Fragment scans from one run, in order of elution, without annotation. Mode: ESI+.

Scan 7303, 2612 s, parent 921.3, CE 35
# m/z	intensité %
287.1	100
288.0	53
289.1	18

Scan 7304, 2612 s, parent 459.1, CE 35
# m/z	intensité %
211.1	20
219.3	26
253.1	54
285.2	28
295.3	23
296.3	23
314.2	28
332.0	18
342.0	46
356.2	31
403.4	55
415.2	71
441.2	100
450.5	17

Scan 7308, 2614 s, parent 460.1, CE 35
# m/z	intensité %
254.1	20
322.7	20
340.2	18
399.4	17
406.5	17
415.1	24
416.1	24
419.4	20
423.5	22
424.6	40
425.3	34
441.5	32
442.4	100
443.2	23

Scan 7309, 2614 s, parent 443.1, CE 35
# m/z	intensité %
140.1	11
283.2	16
286.2	11
306.8	8
309.2	8
368.9	9
371.3	22
381.4	19
389.4	19
397.1	46
398.2	9
399.2	24
415.1	21
425.1	100

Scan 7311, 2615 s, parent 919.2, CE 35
# m/z	intensité %
270.4	3
287.1	100
288.0	58
289.0	15

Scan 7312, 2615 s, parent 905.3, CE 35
# m/z	intensité %
271.0	100
272.1	40
287.1	41
299.2	8
302.1	12
337.0	15
449.1	21
773.2	29
812.0	8
851.4	13
860.9	14
864.1	9
869.4	18
887.3	8

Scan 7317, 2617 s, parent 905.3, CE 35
# m/z	intensité %
271.0	100
272.0	56
273.1	19
287.1	68
588.9	11
596.1	11
740.2	8
743.3	8
773.2	27
838.7	11
860.6	9
861.2	25
869.2	19
887.2	57

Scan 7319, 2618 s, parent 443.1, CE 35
# m/z	intensité %
176.9	22
247.2	13
249.0	12
299.0	17
337.3	19
370.0	11
396.8	11
399.3	22
407.1	16
411.4	13
412.5	23
415.1	13
424.0	15
425.2	100

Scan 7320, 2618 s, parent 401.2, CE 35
# m/z	intensité %
126.9	8
135.0	12
153.0	11
231.0	10
238.7	5
249.0	10
260.9	5
321.0	7
327.1	6
347.3	10
364.5	5
365.2	53
382.5	17
383.1	100

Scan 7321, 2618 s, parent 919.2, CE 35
# m/z	intensité %
287.0	100
288.0	20

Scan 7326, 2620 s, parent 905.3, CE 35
# m/z	intensité %
271.0	100
272.1	23
287.0	56
302.0	10
407.1	12
565.2	10
748.9	9
755.1	20
773.2	29
830.6	8
844.0	11
861.5	9
869.2	29
887.2	65

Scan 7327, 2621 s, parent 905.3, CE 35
# m/z	intensité %
271.0	47
272.2	32
287.1	71
441.3	17
768.1	21
773.6	33
794.0	30
824.7	16
859.4	16
869.4	46
870.4	34
887.2	100
888.1	74
891.6	19

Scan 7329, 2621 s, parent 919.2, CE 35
# m/z	intensité %
287.0	100
288.1	23

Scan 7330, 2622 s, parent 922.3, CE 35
# m/z	intensité %
287.0	100
288.1	42
289.0	32
289.9	10
655.3	9
724.0	6
741.1	8
789.8	20
797.9	7
802.7	9
806.8	23
847.3	8
903.0	35
910.9	7

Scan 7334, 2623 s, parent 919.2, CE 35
# m/z	intensité %
287.0	100
288.1	21

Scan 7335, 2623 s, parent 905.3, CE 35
# m/z	intensité %
271.0	100
272.1	38
287.1	48
288.2	26
567.9	25
756.6	25
774.3	89
802.7	29
840.0	37
852.4	71
870.1	32
887.9	65
888.5	31
893.6	26

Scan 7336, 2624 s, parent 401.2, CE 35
# m/z	intensité %
126.9	9
135.0	11
153.0	6
209.1	5
230.9	10
248.9	10
261.1	6
319.0	5
347.1	5
363.8	5
365.0	39
383.1	100
392.0	7
392.8	11

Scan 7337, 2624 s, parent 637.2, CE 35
# m/z	intensité %
238.4	23
300.2	18
389.2	21
416.2	22
469.1	67
473.2	35
485.4	20
506.8	25
513.3	31
550.4	21
573.2	23
591.0	100
618.3	37
619.4	83

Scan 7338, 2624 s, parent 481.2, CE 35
# m/z	intensité %
153.0	16
286.9	32
301.1	50
314.5	20
315.2	59
319.0	100
355.2	51
394.2	19
407.2	13
435.2	17
437.1	98
445.5	13
462.6	31
463.3	93

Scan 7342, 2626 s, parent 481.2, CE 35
# m/z	intensité %
152.8	21
287.1	11
315.1	59
319.2	69
355.1	50
357.4	11
391.6	19
394.1	28
395.2	12
421.0	12
437.2	100
445.0	11
462.5	37
463.3	42

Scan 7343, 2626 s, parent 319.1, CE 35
# m/z	intensité %
136.9	51
146.9	13
152.9	100
178.9	36
301.0	18

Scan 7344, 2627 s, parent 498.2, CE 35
# m/z	intensité %
179.0	7
301.0	7
315.0	9
319.0	100
367.2	9
412.3	15
432.3	8
435.2	13
438.3	12
454.4	17
463.5	10
480.2	40
481.1	46
488.8	13

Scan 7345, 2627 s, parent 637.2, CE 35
# m/z	intensité %
349.2	40
363.1	31
422.6	40
457.0	83
458.1	31
469.1	45
473.0	78
483.2	34
508.4	47
535.8	35
601.1	30
611.5	100
614.1	62
619.3	62

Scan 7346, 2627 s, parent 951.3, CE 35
# m/z	intensité %
287.1	100
288.0	6
314.3	4
451.3	9
657.6	12
683.4	6
788.5	15
901.4	9
906.5	6
928.4	17
936.2	6

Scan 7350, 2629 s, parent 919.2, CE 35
# m/z	intensité %
287.0	100

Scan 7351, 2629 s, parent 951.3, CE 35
# m/z	intensité %
287.0	100
288.0	33
289.0	23
450.3	15
487.5	30
497.6	12
570.3	8
636.9	8
737.6	66
801.1	13
803.4	24
812.8	71
819.0	86
861.3	13

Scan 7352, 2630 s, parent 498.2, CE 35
# m/z	intensité %
315.1	41
319.1	96
331.1	18
367.4	12
394.3	17
426.5	14
433.1	32
437.2	26
451.3	15
453.2	16
454.3	21
480.2	43
481.2	100
486.9	13

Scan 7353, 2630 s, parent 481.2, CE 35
# m/z	intensité %
153.1	14
215.1	8
287.1	9
315.1	37
319.1	100
328.4	8
346.8	14
352.1	12
355.1	30
394.2	11
435.3	14
437.0	20
463.3	53
475.3	11

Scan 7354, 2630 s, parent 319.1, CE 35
# m/z	intensité %
136.9	48
146.9	15
151.0	4
152.9	100
178.9	33
301.0	16

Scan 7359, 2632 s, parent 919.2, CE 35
# m/z	intensité %
287.0	100

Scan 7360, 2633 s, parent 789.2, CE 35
# m/z	intensité %
287.1	77
288.2	50
289.1	59
321.3	19
339.1	49
397.0	38
408.8	19
449.0	21
451.1	64
493.4	27
627.0	88
753.3	33
770.7	69
771.3	100

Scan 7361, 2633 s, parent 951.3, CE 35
# m/z	intensité %
287.1	69
288.0	72
449.3	17
450.4	39
454.4	38
541.3	20
584.8	18
635.2	21
661.2	19
780.5	32
879.0	30
925.2	71
931.5	100
933.1	17

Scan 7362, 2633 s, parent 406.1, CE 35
# m/z	intensité %
301.0	50
302.1	100
303.1	16
319.1	36
328.3	4
360.1	43
361.1	4
372.1	78
373.1	10
388.1	82
389.1	10

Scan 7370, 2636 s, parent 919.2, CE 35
# m/z	intensité %
287.1	100

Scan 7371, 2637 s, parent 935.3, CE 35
# m/z	intensité %
286.2	9
301.1	100
302.0	81
303.2	19
513.0	8
516.4	11
613.5	9
803.2	43
815.0	9
844.2	10
890.4	9
891.4	8
899.1	43
917.4	58

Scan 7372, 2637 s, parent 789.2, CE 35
# m/z	intensité %
277.1	17
287.1	81
288.2	24
289.0	22
321.2	16
339.1	38
355.1	27
379.1	21
451.0	88
477.1	40
626.8	27
633.0	26
753.2	37
771.1	100

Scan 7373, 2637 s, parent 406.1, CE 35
# m/z	intensité %
301.1	50
302.1	100
303.1	13
319.0	34
320.0	4
326.0	4
328.1	5
360.1	40
361.1	5
372.1	77
373.2	9
388.1	69
389.1	13

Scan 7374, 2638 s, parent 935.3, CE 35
# m/z	intensité %
301.1	83
302.1	100
303.2	64
641.0	22
719.4	26
768.1	32
786.7	34
798.8	37
803.1	37
807.2	56
896.2	27
899.6	38
917.6	81
918.5	77

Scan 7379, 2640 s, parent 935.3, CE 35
# m/z	intensité %
287.0	9
301.1	100
302.2	31
303.2	15
447.1	6
465.2	9
641.2	6
802.2	9
881.3	10
889.7	9
891.5	7
896.1	7
899.5	7
917.0	37

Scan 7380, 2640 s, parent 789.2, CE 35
# m/z	intensité %
287.1	56
288.0	42
289.1	31
321.1	19
339.2	46
425.0	18
433.0	19
451.0	67
477.2	28
501.0	22
609.1	18
626.9	36
753.2	49
771.1	100

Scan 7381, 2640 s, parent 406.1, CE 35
# m/z	intensité %
301.0	45
302.0	100
303.1	17
319.1	29
326.2	4
328.1	4
360.1	36
361.1	5
372.1	70
373.2	8
388.1	69
389.2	10

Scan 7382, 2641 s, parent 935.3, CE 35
# m/z	intensité %
302.0	69
411.7	19
465.3	18
475.1	22
614.1	18
641.4	17
740.3	40
744.5	18
803.1	33
804.3	100
867.4	26
913.9	37
917.6	18
918.5	39

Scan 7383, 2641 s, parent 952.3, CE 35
# m/z	intensité %
288.3	9
353.8	6
393.1	7
452.2	8
496.4	7
498.5	6
536.9	6
591.4	10
595.5	7
609.4	11
683.4	38
708.3	100
894.5	8
934.3	25

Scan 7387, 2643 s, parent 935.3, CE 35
# m/z	intensité %
281.0	12
286.1	10
286.9	10
301.1	80
302.0	96
303.1	14
577.3	16
775.1	35
785.3	48
803.1	49
825.1	13
890.4	38
899.4	21
917.4	100

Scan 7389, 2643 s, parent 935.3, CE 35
# m/z	intensité %
301.0	100
302.1	30
303.0	32
341.0	12
733.5	23
773.3	14
803.6	53
806.2	11
815.9	15
847.1	32
899.2	52
900.2	19
917.1	12
918.4	29

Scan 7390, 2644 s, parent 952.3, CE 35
# m/z	intensité %
479.8	11
579.3	24
609.1	20
663.5	10
680.1	8
683.4	21
690.0	20
708.2	100
820.4	13
865.5	8
934.3	26
937.6	14
939.2	17
940.7	12

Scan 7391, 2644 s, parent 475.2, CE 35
# m/z	intensité %
173.2	20
209.2	51
282.5	22
334.9	16
347.1	15
400.0	17
426.5	15
430.3	29
431.6	34
439.1	29
457.2	100
460.1	17
464.0	33
465.8	15

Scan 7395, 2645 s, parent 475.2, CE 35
# m/z	intensité %
195.1	11
209.1	78
213.0	12
229.2	11
255.8	12
338.8	16
375.3	31
413.2	11
419.2	26
421.0	23
431.4	12
439.2	40
457.1	100
466.1	36

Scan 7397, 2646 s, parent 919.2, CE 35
# m/z	intensité %
287.0	100
288.1	19

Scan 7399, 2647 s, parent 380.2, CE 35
# m/z	intensité %
136.9	6
155.1	5
165.1	11
182.9	56
200.9	100
309.2	7
334.4	3
336.1	4
344.3	4
345.1	13
362.5	33
363.2	6

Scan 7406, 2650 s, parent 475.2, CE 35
# m/z	intensité %
191.2	19
209.1	100
226.8	23
230.8	21
374.5	19
375.1	15
397.2	17
429.2	17
431.3	21
439.2	27
456.6	14
457.3	93
460.4	14
466.1	22

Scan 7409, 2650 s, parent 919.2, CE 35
# m/z	intensité %
287.0	100
288.0	17

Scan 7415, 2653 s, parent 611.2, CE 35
# m/z	intensité %
317.1	22
344.9	22
369.2	14
435.3	14
436.4	15
448.8	12
478.8	12
495.2	13
539.2	26
556.9	33
574.3	15
575.0	100
592.0	11
593.1	76

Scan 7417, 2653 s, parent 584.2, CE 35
# m/z	intensité %
388.3	6
401.0	5
406.2	100
549.0	8
566.8	3

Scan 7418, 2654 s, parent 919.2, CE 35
# m/z	intensité %
287.0	100
288.1	21

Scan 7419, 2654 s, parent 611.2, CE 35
# m/z	intensité %
311.3	22
324.3	26
343.3	20
353.0	27
400.9	84
412.1	46
454.1	30
472.3	20
482.9	26
540.2	29
548.9	25
558.2	53
576.0	21
594.1	100

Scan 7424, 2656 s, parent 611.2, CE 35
# m/z	intensité %
327.2	22
344.9	29
351.1	13
369.2	16
411.2	30
435.3	46
453.1	31
471.3	14
521.1	13
539.2	26
556.7	22
557.3	29
574.9	95
592.9	100

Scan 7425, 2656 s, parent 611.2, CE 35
# m/z	intensité %
327.9	33
345.0	29
396.2	47
400.6	61
412.4	57
436.1	49
454.3	67
483.3	25
540.0	57
548.9	69
558.0	40
576.0	47
577.2	27
594.0	100

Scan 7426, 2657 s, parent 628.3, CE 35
# m/z	intensité %
262.9	3
327.1	6
345.0	8
362.6	6
453.2	3
539.1	4
556.7	4
585.0	4
592.3	4
610.8	100

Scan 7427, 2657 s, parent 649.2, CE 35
# m/z	intensité %
605.2	100
631.1	6

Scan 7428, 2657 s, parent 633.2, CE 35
# m/z	intensité %
385.2	12
547.3	6
571.3	5
589.3	100

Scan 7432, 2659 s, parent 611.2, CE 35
# m/z	intensité %
295.1	12
327.2	15
345.0	22
369.2	19
411.2	30
417.2	10
435.2	30
453.1	42
521.3	19
539.0	60
557.0	54
574.9	100
592.1	52
593.0	83

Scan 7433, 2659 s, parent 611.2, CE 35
# m/z	intensité %
327.0	36
348.2	21
370.2	24
400.9	100
424.6	33
453.9	46
456.2	40
472.0	41
496.3	24
513.3	28
521.7	40
548.5	38
558.5	60
594.1	77

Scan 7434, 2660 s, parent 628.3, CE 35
# m/z	intensité %
327.2	4
344.9	8
362.7	5
411.1	4
435.1	3
507.3	6
556.8	4
592.3	4
610.3	22
610.9	100
611.9	4

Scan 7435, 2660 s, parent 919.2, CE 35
# m/z	intensité %
287.0	100

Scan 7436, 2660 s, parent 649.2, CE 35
# m/z	intensité %
563.3	4
605.3	100
631.2	4

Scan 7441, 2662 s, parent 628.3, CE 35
# m/z	intensité %
327.2	4
344.9	10
363.0	3
412.4	4
507.2	10
525.2	6
542.0	3
556.8	6
592.4	8
610.8	100

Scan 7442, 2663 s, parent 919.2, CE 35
# m/z	intensité %
287.0	100

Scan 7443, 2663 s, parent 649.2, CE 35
# m/z	intensité %
605.2	100

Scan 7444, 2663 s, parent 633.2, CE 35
# m/z	intensité %
385.2	13
547.2	5
571.3	5
589.3	100

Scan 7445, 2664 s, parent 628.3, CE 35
# m/z	intensité %
302.2	10
346.0	11
363.1	7
449.2	13
503.2	11
508.5	13
558.2	7
583.3	24
585.2	19
593.9	20
608.9	7
610.3	9
611.0	27
612.0	100

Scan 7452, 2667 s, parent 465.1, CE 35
# m/z	intensité %
303.1	100
447.2	3

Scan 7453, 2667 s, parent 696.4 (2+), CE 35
# m/z	intensité %
341.1	10
644.9	12
650.1	65
659.1	100
679.3	22
687.7	14
801.4	9
818.4	24
938.4	20
946.5	28
1051.6	10
1075.4	34
1076.5	19
1203.5	11

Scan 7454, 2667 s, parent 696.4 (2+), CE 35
# m/z	intensité %
341.0	11
645.2	13
650.1	60
659.1	100
660.0	12
679.2	18
687.7	14
801.3	10
818.3	17
938.5	19
946.5	26
947.5	10
1075.4	31
1076.5	16

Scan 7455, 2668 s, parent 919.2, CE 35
# m/z	intensité %
287.1	100

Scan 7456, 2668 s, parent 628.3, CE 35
# m/z	intensité %
328.2	8
346.1	11
441.3	6
446.2	6
454.3	8
467.1	8
508.5	10
512.6	6
540.5	11
563.4	11
575.8	7
583.3	9
598.0	6
611.8	100

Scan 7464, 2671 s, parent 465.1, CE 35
# m/z	intensité %
303.1	100

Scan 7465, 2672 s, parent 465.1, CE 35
# m/z	intensité %
303.1	49
304.1	100

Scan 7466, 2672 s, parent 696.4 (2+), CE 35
# m/z	intensité %
341.0	10
591.3	13
645.0	21
650.1	59
659.1	100
679.4	36
687.8	11
801.4	11
818.4	13
938.5	20
946.4	28
947.4	10
1075.5	21
1076.4	17

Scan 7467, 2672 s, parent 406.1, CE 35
# m/z	intensité %
301.0	53
302.1	100
303.1	12
319.1	32
326.2	4
328.2	4
360.1	37
361.1	4
372.1	74
373.1	8
388.0	71
389.1	11

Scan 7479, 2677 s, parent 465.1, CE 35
# m/z	intensité %
303.0	100

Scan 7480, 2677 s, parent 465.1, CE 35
# m/z	intensité %
303.0	46
304.0	100

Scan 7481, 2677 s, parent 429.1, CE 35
# m/z	intensité %
179.6	10
184.1	25
185.0	11
223.1	30
265.0	12
308.2	41
340.2	30
345.9	21
355.1	93
375.0	11
410.4	44
411.1	100
419.6	71
420.3	13

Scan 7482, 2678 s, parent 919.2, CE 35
# m/z	intensité %
287.0	100
288.1	25

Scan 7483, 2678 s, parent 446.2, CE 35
# m/z	intensité %
189.0	22
205.0	8
223.0	79
265.2	29
289.1	25
307.1	23
372.7	8
375.1	59
381.3	30
393.2	17
408.4	9
410.5	39
411.2	100
428.9	58

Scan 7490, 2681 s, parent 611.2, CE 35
# m/z	intensité %
327.1	17
345.0	19
369.0	33
411.2	38
453.2	22
468.3	15
479.0	17
513.3	26
521.2	18
538.7	32
556.8	25
574.4	19
575.1	68
592.8	100

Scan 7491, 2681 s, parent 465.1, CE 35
# m/z	intensité %
303.0	45
304.1	100
448.3	4

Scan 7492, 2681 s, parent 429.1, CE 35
# m/z	intensité %
184.0	51
223.1	25
263.9	11
265.1	15
308.2	41
339.4	7
340.1	24
345.9	32
355.0	40
375.2	21
391.8	11
410.9	100
419.5	35
420.3	8

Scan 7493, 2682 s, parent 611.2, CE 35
# m/z	intensité %
304.2	29
346.0	37
396.4	31
412.1	28
436.2	43
454.3	38
465.7	31
496.1	29
522.2	74
523.4	25
539.8	37
576.1	93
593.5	100
594.2	81

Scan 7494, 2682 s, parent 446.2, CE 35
# m/z	intensité %
177.1	12
189.0	18
223.1	68
265.0	28
289.0	17
291.8	10
307.2	30
375.1	68
381.1	11
393.0	12
410.3	31
411.0	100
428.2	18
429.0	31

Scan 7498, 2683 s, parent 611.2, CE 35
# m/z	intensité %
327.2	18
344.8	20
411.1	17
435.3	16
453.0	59
539.1	71
556.5	24
557.2	40
563.6	18
567.4	25
574.8	100
575.4	25
592.3	61
593.1	91

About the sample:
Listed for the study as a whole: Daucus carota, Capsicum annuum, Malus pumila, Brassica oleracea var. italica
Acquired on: LTQ-FT (Thermo Fisher Scientific)
Run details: organism: Daucus carota; tissue: root; isolate: KDRI2022_SE62_KP004
Title: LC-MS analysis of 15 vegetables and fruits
